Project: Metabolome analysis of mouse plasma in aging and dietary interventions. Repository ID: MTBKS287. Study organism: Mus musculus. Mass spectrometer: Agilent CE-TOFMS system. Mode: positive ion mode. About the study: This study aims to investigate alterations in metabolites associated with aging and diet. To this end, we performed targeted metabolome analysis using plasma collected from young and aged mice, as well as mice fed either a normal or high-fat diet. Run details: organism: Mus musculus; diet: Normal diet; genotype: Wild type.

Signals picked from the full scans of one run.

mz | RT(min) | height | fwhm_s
65.907 | 28.52 | 1.0e4 | 5
66.182 | 28.55 | 1.3e4 | 5
93.052 | 28.56 | 3.0e3 | 12
116.986 | 28.57 | 5.6e3 | 13
64.017 | 28.58 | 3.5e3 | 15
182.038 | 28.59 | 3.1e3 | 9
153.035 | 28.60 | 6.3e3 | 8
66.775 | 28.60 | 4.0e3 | 9
297.245 | 28.61 | 2.8e3 | 9
66.469 | 28.64 | 5.6e3 | 9
67.026 | 28.64 | 3.3e3 | 5
66.926 | 28.65 | 3.3e3 | 5
297.239 | 28.65 | 2.7e3 | 17
66.352 | 28.66 | 6.4e3 | 6
69.000 | 28.66 | 5.1e3 | 9
182.033 | 28.66 | 3.2e3 | 53
68.069 | 28.69 | 2.6e3 | 5
93.049 | 28.70 | 3.1e3 | 10
66.611 | 28.72 | 4.6e3 | 7
267.228 | 28.72 | 3.0e3 | 5
116.996 | 28.74 | 4.4e3 | 7
66.653 | 28.74 | 4.3e3 | 11
66.724 | 28.75 | 4.0e3 | 6
66.907 | 28.76 | 3.3e3 | 14
93.052 | 28.78 | 2.7e3 | 10
69.058 | 28.79 | 6.7e3 | 10
162.995 | 28.79 | 4.0e3 | 3
66.719 | 28.80 | 4.0e3 | 5
425.220 | 28.84 | 6.4e3 | 9
66.253 | 28.86 | 7.8e3 | 6
153.035 | 28.86 | 7.1e3 | 13
162.990 | 28.86 | 5.9e3 | 8
66.841 | 28.86 | 3.7e3 | 7
65.925 | 28.87 | 1.0e4 | 5
66.230 | 28.87 | 8.4e3 | 7
66.277 | 28.89 | 7.1e3 | 7
153.031 | 28.90 | 6.4e3 | 5
68.019 | 28.90 | 4.6e3 | 44
66.992 | 28.90 | 3.1e3 | 7
66.559 | 28.94 | 4.9e3 | 5
93.049 | 28.94 | 3.2e3 | 15
87.081 | 28.95 | 2.7e3 | 37
162.995 | 28.96 | 3.9e3 | 9
84.962 | 28.96 | 3.1e3 | 52
66.182 | 28.97 | 1.3e4 | 5
67.200 | 28.99 | 3.0e3 | 4
66.248 | 29.00 | 8.1e3 | 9
67.333 | 29.00 | 2.7e3 | 9
297.245 | 29.05 | 2.7e3 | 23
55.037 | 29.07 | 1.1e4 | 7
66.366 | 29.07 | 6.3e3 | 5
297.239 | 29.08 | 2.8e3 | 7
66.024 | 29.11 | 9.1e3 | 4
153.035 | 29.11 | 6.1e3 | 7
65.968 | 29.12 | 9.4e3 | 7
97.212 | 29.12 | 2.6e3 | 11
135.027 | 29.16 | 3.2e3 | 29
116.996 | 29.17 | 5.4e3 | 13
425.212 | 29.18 | 6.7e3 | 7
66.978 | 29.18 | 3.2e3 | 10
182.038 | 29.18 | 2.9e3 | 8
165.014 | 29.20 | 2.6e3 | 25
107.069 | 29.21 | 3.8e3 | 5
135.023 | 29.21 | 3.0e3 | 4
153.030 | 29.22 | 6.7e3 | 22
66.841 | 29.24 | 3.6e3 | 6
66.160 | 29.28 | 1.3e4 | 5
66.029 | 29.28 | 8.9e3 | 9
129.033 | 29.28 | 5.1e3 | 34
66.865 | 29.30 | 3.4e3 | 3
93.049 | 29.30 | 3.1e3 | 19
67.002 | 29.30 | 3.0e3 | 5
67.209 | 29.31 | 3.1e3 | 12
66.484 | 29.34 | 5.3e3 | 4
67.021 | 29.34 | 3.3e3 | 7
66.644 | 29.38 | 4.3e3 | 5
66.672 | 29.38 | 4.3e3 | 8
97.171 | 29.39 | 8.7e3 | 187
116.990 | 29.41 | 7.4e3 | 4
165.063 | 29.41 | 6.8e3 | 506
162.991 | 29.41 | 6.5e3 | 37
135.023 | 29.41 | 4.2e3 | 9
84.962 | 29.41 | 3.3e3 | 65
66.182 | 29.44 | 1.3e4 | 7
107.069 | 29.44 | 3.6e3 | 5
107.072 | 29.45 | 4.1e3 | 47
66.206 | 29.46 | 9.3e3 | 5
66.160 | 29.47 | 1.3e4 | 4
66.549 | 29.47 | 5.0e3 | 9
385.291 | 29.50 | 2.6e3 | 26
153.035 | 29.54 | 6.5e3 | 8
66.992 | 29.55 | 3.2e3 | 7
182.033 | 29.55 | 3.0e3 | 16
66.507 | 29.56 | 5.1e3 | 6
66.634 | 29.57 | 4.8e3 | 9
68.015 | 29.57 | 4.0e3 | 6
65.789 | 29.58 | 1.3e4 | 4
457.353 | 29.58 | 3.2e3 | 116
55.037 | 29.60 | 1.0e4 | 5
64.019 | 29.60 | 3.2e3 | 9
